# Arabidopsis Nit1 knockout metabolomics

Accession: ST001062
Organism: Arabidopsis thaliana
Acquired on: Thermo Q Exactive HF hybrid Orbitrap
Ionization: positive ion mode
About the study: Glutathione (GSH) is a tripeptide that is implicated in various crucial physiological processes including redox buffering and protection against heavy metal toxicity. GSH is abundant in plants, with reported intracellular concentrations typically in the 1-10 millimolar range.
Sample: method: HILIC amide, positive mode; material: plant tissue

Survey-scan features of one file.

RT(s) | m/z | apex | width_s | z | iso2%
603 | 182.9627 | 1.1e6 | 2 | - | -
603 | 589.0323 | 8.1e6 | 2 | 1 | 18
603 | 316.9779 | 6.6e6 | 3 | 1 | 32
603 | 221.0080 | 6.0e6 | 3 | 1 | 13
603 | 91.5425 | 3.3e6 | 3 | - | -
603 | 171.0436 | 1.9e6 | 4 | - | -
603 | 179.9814 | 1.7e6 | 4 | 1 | 12
603 | 378.9964 | 1.7e6 | 2 | - | -
603 | 402.9633 | 1.2e6 | 3 | - | -
604 | 584.0897 | 6.3e6 | 2 | 1 | 4
604 | 123.0405 | 5.8e6 | 2 | 1 | 12
604 | 422.0365 | 5.1e6 | 2 | 1 | -
604 | 244.0240 | 3.7e6 | 2 | 1 | 15
606 | 131.1293 | 2.9e6 | 37 | - | -
606 | 329.0529 | 1.1e6 | 3 | 2 | -
606 | 112.1122 | 8.6e6 | 6 | - | -
606 | 318.0683 | 5.4e6 | 3 | 2 | -
606 | 130.0500 | 5.4e6 | 10 | - | -
606 | 156.0769 | 4.5e6 | 4 | 1 | -
606 | 635.1290 | 2.7e6 | 2 | 1 | 26
606 | 275.2081 | 2.6e6 | 3 | - | -
606 | 218.1865 | 2.3e6 | 3 | 1 | -
606 | 164.0741 | 2.3e6 | 5 | - | -
606 | 116.0708 | 2.2e6 | 15 | - | -
606 | 261.1924 | 1.7e6 | 3 | - | -
606 | 133.0973 | 1.6e6 | 5 | - | -
606 | 319.0664 | 1.2e6 | 2 | - | -
606 | 148.1720 | 1.2e6 | 9 | - | -
606 | 337.1721 | 1.2e6 | 3 | - | -
606 | 184.0735 | 8.4e6 | 12 | 1 | -
606 | 308.0819 | 2.5e6 | 2 | 2 | -
607 | 291.0760 | 1.5e6 | 2 | - | -
608 | 146.1586 | 3.0e6 | 8 | 1 | -
608 | 278.2078 | 1.5e6 | 4 | - | -
608 | 278.5728 | 1.4e6 | 2 | 2 | -
608 | 556.1386 | 1.1e6 | 2 | - | -
608 | 718.8205 | 2.2e6 | 3 | - | -
608 | 808.6725 | 2.1e6 | 3 | - | -
608 | 718.9318 | 2.0e6 | 2 | - | -
608 | 808.7967 | 2.0e6 | 2 | - | -
608 | 744.0833 | 1.6e6 | 3 | 1 | -
608 | 808.5475 | 1.6e6 | 3 | 2 | -
608 | 808.9219 | 1.6e6 | 2 | - | -
608 | 718.7090 | 1.2e6 | 2 | 3 | -
608 | 719.1540 | 1.1e6 | 2 | - | -
609 | 123.0554 | 2.5e6 | 11 | 1 | -
610 | 88.0758 | 5.9e6 | 8 | - | -
610 | 234.1815 | 5.1e6 | 5 | 1 | -
610 | 100.0758 | 7.7e6 | 7 | - | -
610 | 128.0194 | 5.6e6 | 8 | - | -
612 | 118.0864 | 2.7e6 | 7 | - | -
612 | 72.0809 | 3.5e6 | 7 | - | -
612 | 61.0399 | 1.8e6 | 54 | - | -
613 | 100.0758 | 7.8e6 | 3 | - | -
613 | 112.1122 | 6.3e6 | 3 | - | -
613 | 102.0551 | 3.3e6 | 4 | - | -
613 | 536.1828 | 1.7e6 | 2 | 1 | -
613 | 84.0445 | 2.3e6 | 6 | - | -
614 | 123.0554 | 2.3e6 | 9 | - | -
614 | 88.0759 | 6.3e6 | 3 | - | -
615 | 477.1404 | 1.3e6 | 3 | 1 | -
616 | 102.0552 | 2.4e6 | 2 | - | -
617 | 100.0758 | 8.0e6 | 5 | - | -
618 | 118.0653 | 1.9e6 | 49 | - | -
618 | 208.0397 | 1.4e6 | 2 | - | -
618 | 255.9444 | 7.3e6 | 2 | 1 | -
618 | 147.1627 | 4.7e6 | 12 | 1 | -
618 | 232.9285 | 3.6e6 | 3 | - | -
618 | 273.9551 | 3.2e6 | 2 | - | -
618 | 185.0236 | 3.1e6 | 7 | - | -
618 | 296.9711 | 2.3e6 | 2 | - | -
618 | 129.9791 | 1.6e6 | 4 | - | -
618 | 102.9704 | 1.2e6 | 5 | - | -
618 | 385.9026 | 1.1e6 | 2 | - | -
619 | 214.9178 | 6.5e6 | 3 | - | -
619 | 90.5260 | 2.3e6 | 4 | - | -
619 | 99.5313 | 2.2e6 | 3 | - | -
619 | 79.0180 | 1.7e6 | 3 | - | -
622 | 100.0758 | 7.9e6 | 4 | - | -
623 | 112.1122 | 8.1e6 | 5 | - | -
623 | 102.0551 | 2.8e6 | 5 | - | -
623 | 203.2233 | 9.5e6 | 9 | - | -
623 | 88.0758 | 6.7e6 | 14 | - | -
623 | 308.2184 | 6.2e6 | 22 | - | -
623 | 72.0809 | 4.1e6 | 7 | - | -
623 | 130.0500 | 3.9e6 | 4 | - | -
623 | 84.0445 | 2.5e6 | 6 | - | -
623 | 146.1590 | 2.2e6 | 13 | - | -
625 | 100.0758 | 8.0e6 | 4 | - | -
626 | 123.0554 | 2.7e6 | 11 | 1 | -
626 | 112.1122 | 7.5e6 | 12 | - | -
626 | 84.0445 | 2.5e6 | 4 | - | -
627 | 84.9598 | 8.4e6 | 4 | - | -
628 | 100.0758 | 8.2e6 | 7 | - | -
628 | 130.0501 | 3.6e6 | 2 | - | -
628 | 118.0867 | 2.4e6 | 4 | - | -
630 | 130.0500 | 3.9e6 | 2 | - | -
630 | 74.0965 | 2.0e6 | 16 | - | -
631 | 88.0758 | 6.4e6 | 2 | - | -
631 | 84.0446 | 2.0e6 | 2 | - | -
632 | 84.9598 | 6.2e6 | 2 | - | -
633 | 84.0445 | 2.2e6 | 4 | - | -
634 | 72.0809 | 2.8e6 | 5 | - | -
634 | 88.0758 | 6.2e6 | 3 | - | -
634 | 123.0554 | 1.9e6 | 4 | - | -
636 | 102.0551 | 2.5e6 | 7 | - | -
637 | 88.0758 | 7.0e6 | 4 | - | -
637 | 72.0809 | 2.3e6 | 2 | - | -
641 | 112.1123 | 3.9e6 | 2 | - | -
642 | 84.0445 | 2.4e6 | 4 | - | -
642 | 118.0653 | 1.8e6 | 4 | - | -
642 | 88.0758 | 6.9e6 | 7 | - | -
642 | 158.0272 | 6.6e6 | 27 | 1 | -
642 | 163.1330 | 2.6e6 | 107 | - | -
643 | 112.1122 | 4.0e6 | 4 | - | -
643 | 74.0965 | 2.3e6 | 17 | 1 | -
644 | 72.0809 | 3.0e6 | 7 | - | -
644 | 102.0551 | 2.6e6 | 2 | - | -
644 | 131.1293 | 1.6e6 | 26 | - | -
645 | 100.0758 | 8.4e6 | 20 | - | -
645 | 118.0652 | 1.7e6 | 3 | - | -
645 | 61.0399 | 1.7e6 | 8 | - | -
646 | 84.0447 | 2.0e6 | 3 | - | -
647 | 61.0399 | 1.7e6 | 1 | - | -
647 | 112.1122 | 3.8e6 | 5 | - | -
647 | 116.0708 | 1.5e6 | 5 | - | -
647 | 74.0602 | 1.1e6 | 3 | - | -
648 | 84.9598 | 2.6e6 | 9 | - | -
649 | 123.0554 | 2.0e6 | 4 | - | -
649 | 88.0758 | 7.2e6 | 2 | - | -
649 | 118.0864 | 3.4e6 | 10 | - | -
650 | 118.0653 | 1.7e6 | 3 | - | -
650 | 61.0399 | 1.8e6 | 3 | - | -
651 | 88.0758 | 6.5e6 | 2 | - | -
651 | 175.1192 | 5.8e6 | 50 | - | -
651 | 112.1122 | 3.6e6 | 10 | - | -
651 | 102.0551 | 2.8e6 | 11 | - | -
651 | 84.0445 | 2.4e6 | 10 | - | -
651 | 118.0652 | 1.9e6 | 2 | - | -
651 | 156.0769 | 1.2e6 | 51 | - | -
652 | 72.0809 | 2.2e6 | 2 | - | -
654 | 72.0809 | 1.8e6 | 2 | - | -
654 | 118.0653 | 1.7e6 | 3 | - | -
655 | 88.0758 | 7.4e6 | 5 | - | -
656 | 118.0653 | 1.8e6 | 6 | - | -
658 | 88.0758 | 7.1e6 | 2 | - | -
659 | 84.0446 | 2.1e6 | 4 | - | -
660 | 123.0554 | 1.7e6 | 2 | - | -
661 | 112.1124 | 2.2e6 | 2 | - | -
662 | 130.0500 | 5.1e6 | 58 | - | -
662 | 84.0445 | 2.6e6 | 7 | - | -
662 | 61.0399 | 2.3e6 | 4 | - | -
662 | 72.0809 | 1.8e6 | 6 | - | -
662 | 118.0864 | 3.4e6 | 8 | - | -
662 | 102.0551 | 2.7e6 | 5 | - | -
662 | 74.0965 | 2.2e6 | 23 | - | -
662 | 123.0554 | 1.9e6 | 9 | - | -
662 | 118.0653 | 1.7e6 | 5 | - | -
662 | 116.0708 | 1.5e6 | 11 | - | -
668 | 88.0758 | 7.7e6 | 10 | - | -
668 | 61.0399 | 2.0e6 | 8 | - | -
668 | 74.0602 | 1.2e6 | 21 | - | -
668 | 116.0707 | 1.2e6 | 2 | 1 | -
670 | 147.0765 | 2.1e6 | 83 | - | -
671 | 118.0864 | 3.6e6 | 8 | - | -
671 | 116.0708 | 1.3e6 | 4 | - | -
672 | 125.9864 | 2.5e6 | 5 | - | -
672 | 84.0446 | 2.4e6 | 4 | - | -
672 | 72.0809 | 1.2e6 | 2 | - | -
673 | 132.0479 | 1.4e6 | 79 | - | -
674 | 177.0872 | 1.9e6 | 93 | 1 | -
674 | 116.0708 | 1.2e6 | 4 | - | -
674 | 129.1387 | 4.0e6 | 10 | - | -
674 | 163.1330 | 2.5e6 | 16 | - | -
677 | 88.0758 | 7.5e6 | 5 | - | -
678 | 123.0554 | 1.6e6 | 3 | - | -
680 | 125.9864 | 2.2e6 | 9 | - | -
680 | 84.9598 | 1.1e6 | 5 | - | -
681 | 88.0758 | 8.1e6 | 5 | - | -
681 | 61.0399 | 2.3e6 | 15 | - | -
681 | 74.0966 | 2.0e6 | 2 | - | -
681 | 132.0479 | 1.4e6 | 15 | - | -
683 | 118.0864 | 3.6e6 | 10 | 1 | -
683 | 84.0445 | 2.6e6 | 3 | - | -
685 | 102.0551 | 2.5e6 | 29 | - | -
685 | 74.0965 | 2.1e6 | 4 | - | -
685 | 202.1262 | 1.8e6 | 128 | - | -
685 | 123.0554 | 1.5e6 | 9 | - | -
685 | 74.0602 | 1.2e6 | 25 | - | -
685 | 129.1387 | 2.5e6 | 5 | - | -
687 | 88.0758 | 8.2e6 | 5 | - | -
687 | 125.9864 | 1.8e6 | 6 | - | -
687 | 118.0652 | 1.8e6 | 6 | - | -
688 | 84.0446 | 2.0e6 | 2 | - | -
691 | 84.0445 | 2.5e6 | 8 | - | -
691 | 61.0399 | 2.4e6 | 21 | - | -
691 | 123.0554 | 1.3e6 | 4 | - | -
692 | 129.1388 | 1.9e6 | 9 | - | -
692 | 125.9864 | 1.8e6 | 4 | - | -
692 | 118.0653 | 1.5e6 | 3 | - | -
692 | 163.1330 | 2.5e6 | 16 | - | -
692 | 259.1478 | 1.2e6 | 49 | 1 | -
692 | 100.0758 | 8.5e6 | 58 | - | -
692 | 158.0272 | 6.7e6 | 61 | - | -
692 | 141.0005 | 2.4e6 | 160 | - | -
695 | 118.0864 | 3.4e6 | 6 | - | -
695 | 125.9864 | 1.6e6 | 3 | - | -
695 | 132.0479 | 1.4e6 | 18 | - | -
696 | 74.0965 | 2.0e6 | 11 | - | -
696 | 123.0554 | 1.6e6 | 16 | - | -
696 | 191.1215 | 1.3e6 | 39 | - | -
696 | 74.0602 | 1.1e6 | 7 | - | -
696 | 116.0708 | 1.1e6 | 7 | - | -
696 | 88.0758 | 8.2e6 | 8 | - | -
699 | 88.0758 | 8.1e6 | 6 | - | -
699 | 84.0445 | 2.4e6 | 7 | - | -
702 | 130.0500 | 4.5e6 | 55 | - | -
702 | 74.0965 | 2.2e6 | 7 | - | -
702 | 118.0653 | 1.8e6 | 13 | - | -
702 | 129.1387 | 1.4e6 | 3 | - | -
704 | 88.0758 | 8.1e6 | 4 | - | -
704 | 118.0864 | 3.6e6 | 9 | - | -
704 | 102.0551 | 2.1e6 | 4 | - | -
704 | 116.0708 | 1.1e6 | 13 | - | -
707 | 118.0652 | 1.7e6 | 2 | - | -
707 | 118.0864 | 3.4e6 | 7 | - | -
707 | 102.0551 | 2.0e6 | 6 | - | -
707 | 129.1387 | 1.2e6 | 4 | - | -
708 | 88.0758 | 7.7e6 | 5 | - | -
709 | 118.0653 | 1.6e6 | 2 | - | -
710 | 163.1330 | 2.4e6 | 7 | - | -
712 | 61.0400 | 2.0e6 | 3 | - | -
712 | 88.0758 | 7.5e6 | 4 | - | -
713 | 102.0551 | 1.6e6 | 7 | - | -
713 | 118.0655 | 1.6e6 | 3 | - | -
713 | 132.0479 | 1.1e6 | 58 | - | -
713 | 123.0554 | 1.1e6 | 6 | - | -
714 | 84.0445 | 2.1e6 | 13 | - | -
715 | 74.0966 | 1.9e6 | 2 | - | -
717 | 61.0400 | 2.0e6 | 2 | - | -
718 | 100.0758 | 8.7e6 | 18 | - | -
719 | 118.0653 | 1.8e6 | 14 | - | -
720 | 88.0758 | 7.3e6 | 11 | - | -
720 | 74.0965 | 2.1e6 | 2 | - | -
722 | 74.0965 | 2.1e6 | 4 | - | -
722 | 129.1387 | 1.2e6 | 6 | - | -
724 | 118.0864 | 3.3e6 | 12 | - | -
724 | 116.0708 | 1.1e6 | 3 | - | -
725 | 118.0653 | 1.8e6 | 5 | - | -
725 | 102.0551 | 1.6e6 | 5 | 1 | -
725 | 74.0965 | 2.0e6 | 5 | 1 | -
727 | 102.0551 | 1.5e6 | 3 | - | -
728 | 158.0272 | 5.9e6 | 16 | - | -
729 | 61.0399 | 2.1e6 | 4 | - | -
730 | 116.0708 | 1.1e6 | 11 | - | -
730 | 203.2233 | 3.3e6 | 42 | - | -
730 | 118.0864 | 3.2e6 | 8 | - | -
730 | 74.0965 | 2.0e6 | 2 | - | -
731 | 129.1387 | 1.3e6 | 16 | 1 | -
732 | 163.1330 | 2.7e6 | 28 | - | -
732 | 74.0965 | 2.0e6 | 4 | - | -
733 | 102.0551 | 1.5e6 | 5 | - | -
735 | 100.0758 | 8.5e6 | 9 | - | -
736 | 74.0965 | 1.9e6 | 3 | - | -
738 | 61.0399 | 2.4e6 | 9 | - | -
738 | 102.0551 | 1.5e6 | 7 | - | -
738 | 74.0965 | 2.1e6 | 2 | - | -
740 | 88.0758 | 7.1e6 | 5 | - | -
740 | 74.0965 | 2.0e6 | 8 | - | -
741 | 61.0399 | 2.0e6 | 3 | - | -
742 | 158.0272 | 6.1e6 | 56 | - | -
742 | 163.1330 | 2.6e6 | 13 | - | -
745 | 102.0551 | 1.3e6 | 3 | - | -
746 | 61.0399 | 2.1e6 | 5 | - | -
746 | 74.0966 | 1.5e6 | 4 | - | -
746 | 88.0758 | 6.9e6 | 4 | - | -
746 | 116.0708 | 1.3e6 | 7 | - | -
747 | 147.0765 | 1.9e6 | 17 | - | -
748 | 74.0965 | 1.8e6 | 5 | - | -
749 | 61.0399 | 2.1e6 | 5 | - | -
750 | 88.0758 | 6.5e6 | 2 | - | -
752 | 118.0653 | 1.9e6 | 21 | - | -
753 | 163.1330 | 2.5e6 | 2 | - | -
754 | 88.0758 | 6.6e6 | 18 | - | -
754 | 118.0864 | 2.9e6 | 16 | - | -
754 | 61.0399 | 2.3e6 | 4 | - | -
754 | 74.0965 | 1.7e6 | 4 | - | -
754 | 102.0551 | 1.4e6 | 12 | - | -
755 | 100.0758 | 8.7e6 | 18 | - | -
756 | 116.0708 | 1.1e6 | 13 | - | -
757 | 146.1653 | 9.3e6 | 15 | - | -
757 | 130.0500 | 4.3e6 | 20 | - | -
757 | 61.0399 | 2.1e6 | 2 | - | -
758 | 61.0400 | 1.6e6 | 2 | - | -
759 | 118.0653 | 2.0e6 | 12 | - | -
759 | 84.0445 | 1.7e6 | 4 | - | -
760 | 74.0965 | 1.8e6 | 5 | - | -
762 | 84.0445 | 1.7e6 | 14 | - | -
763 | 100.0758 | 8.9e6 | 16 | - | -
766 | 74.0965 | 1.8e6 | 3 | - | -
768 | 102.0551 | 1.2e6 | 5 | - | -
769 | 118.0653 | 1.8e6 | 6 | - | -
769 | 74.0965 | 1.8e6 | 3 | - | -
769 | 61.0399 | 2.3e6 | 7 | - | -
770 | 163.1330 | 2.6e6 | 17 | - | -
770 | 141.0005 | 2.2e6 | 18 | - | -
770 | 118.0655 | 1.4e6 | 3 | - | -
770 | 214.0803 | 1.1e6 | 11 | - | -
772 | 163.1330 | 2.6e6 | 21 | - | -
773 | 118.0864 | 2.4e6 | 6 | - | -
773 | 61.0399 | 2.0e6 | 3 | - | -
773 | 74.0965 | 1.9e6 | 4 | - | -
773 | 116.0708 | 1.2e6 | 19 | - | -
776 | 147.0765 | 2.6e6 | 41 | - | -
776 | 141.0005 | 2.2e6 | 27 | 1 | -
776 | 130.0500 | 3.4e6 | 3 | - | -
777 | 61.0399 | 1.9e6 | 6 | - | -
778 | 118.0864 | 2.3e6 | 12 | - | -
778 | 102.0551 | 1.1e6 | 6 | - | -
779 | 118.0653 | 2.0e6 | 8 | - | -
780 | 84.0445 | 1.6e6 | 28 | - | -
782 | 61.0399 | 1.8e6 | 2 | - | -
783 | 88.0759 | 4.9e6 | 3 | - | -
784 | 74.0965 | 1.8e6 | 3 | 1 | -
787 | 61.0399 | 2.0e6 | 8 | - | -
788 | 118.0653 | 2.0e6 | 11 | - | -
790 | 74.0965 | 1.5e6 | 6 | - | -
792 | 61.0399 | 1.9e6 | 5 | - | -
792 | 74.0965 | 1.7e6 | 7 | - | -
794 | 100.0758 | 9.0e6 | 30 | 1 | -
794 | 163.1330 | 2.5e6 | 10 | - | -
794 | 118.0653 | 2.1e6 | 15 | - | -
795 | 147.0765 | 2.1e6 | 21 | - | -
800 | 61.0399 | 2.0e6 | 4 | - | -
800 | 88.0758 | 5.3e6 | 11 | - | -
804 | 74.0965 | 1.5e6 | 7 | - | -
805 | 88.0758 | 5.2e6 | 6 | - | -
805 | 84.0445 | 1.5e6 | 10 | - | -
807 | 100.0758 | 8.9e6 | 6 | - | -
808 | 163.1330 | 2.5e6 | 11 | - | -
809 | 88.0758 | 5.0e6 | 5 | - | -
809 | 118.0653 | 2.1e6 | 7 | - | -
809 | 61.0399 | 1.7e6 | 4 | - | -
809 | 118.0864 | 1.5e6 | 5 | - | -
812 | 61.0399 | 1.9e6 | 3 | - | -
812 | 74.0965 | 1.4e6 | 11 | - | -
814 | 84.0445 | 1.4e6 | 2 | - | -
814 | 118.0864 | 1.5e6 | 7 | - | -
818 | 163.1330 | 2.4e6 | 6 | - | -
819 | 88.0758 | 5.0e6 | 22 | - | -
819 | 118.0653 | 2.1e6 | 2 | - | -
819 | 61.0399 | 1.9e6 | 8 | - | -
821 | 84.0445 | 1.3e6 | 3 | - | -
822 | 74.0965 | 1.2e6 | 3 | - | -
822 | 118.0652 | 2.0e6 | 3 | - | -
822 | 84.0445 | 1.4e6 | 5 | - | -
824 | 74.0965 | 1.2e6 | 3 | - | -
825 | 100.0758 | 9.0e6 | 21 | - | -
825 | 74.0965 | 1.2e6 | 2 | - | -
826 | 61.0399 | 1.7e6 | 3 | - | -
828 | 118.0653 | 2.1e6 | 13 | - | -
829 | 141.0005 | 2.1e6 | 78 | 1 | -
830 | 74.0966 | 1.2e6 | 2 | - | -
832 | 84.0445 | 1.3e6 | 4 | - | -
833 | 84.0446 | 1.2e6 | 2 | - | -
834 | 61.0399 | 1.8e6 | 8 | - | -
834 | 84.0446 | 1.4e6 | 2 | - | -
835 | 163.1330 | 2.3e6 | 4 | - | -
836 | 61.0400 | 1.5e6 | 2 | - | -
838 | 74.0965 | 1.4e6 | 2 | - | -
839 | 84.0445 | 1.2e6 | 4 | - | -
840 | 88.0758 | 4.5e6 | 7 | - | -
841 | 214.0944 | 1.6e6 | 4 | - | -
843 | 118.0653 | 2.2e6 | 4 | - | -
843 | 74.0965 | 1.4e6 | 5 | - | -
844 | 118.0653 | 2.2e6 | 1 | - | -
845 | 163.1330 | 2.4e6 | 16 | - | -
846 | 74.0965 | 1.4e6 | 6 | - | -
847 | 84.0445 | 1.2e6 | 4 | - | -
849 | 118.0654 | 2.0e6 | 2 | - | -
849 | 92.0370 | 1.3e6 | 5 | - | -
850 | 61.0399 | 1.6e6 | 7 | - | -
850 | 146.0636 | 9.5e6 | 9 | - | -
850 | 118.0652 | 2.3e6 | 6 | - | -
851 | 100.0758 | 9.7e6 | 25 | - | -
853 | 74.0965 | 1.5e6 | 4 | - | -
855 | 61.0399 | 1.5e6 | 5 | - | -
856 | 92.0370 | 1.4e6 | 3 | - | -
856 | 88.0758 | 4.5e6 | 7 | - | -
857 | 118.0652 | 2.2e6 | 9 | - | -
859 | 74.0965 | 1.8e6 | 9 | 1 | -
860 | 163.1330 | 2.4e6 | 21 | - | -
860 | 61.0399 | 1.6e6 | 4 | - | -
861 | 139.9148 | 1.1e6 | 27 | - | -
862 | 92.0370 | 1.1e6 | 7 | 1 | -
862 | 146.0636 | 9.7e6 | 9 | - | -
862 | 88.0758 | 4.8e6 | 6 | - | -
863 | 118.0653 | 2.1e6 | 8 | - | -
871 | 118.0653 | 1.9e6 | 8 | - | -
873 | 146.0636 | 9.1e6 | 2 | - | -
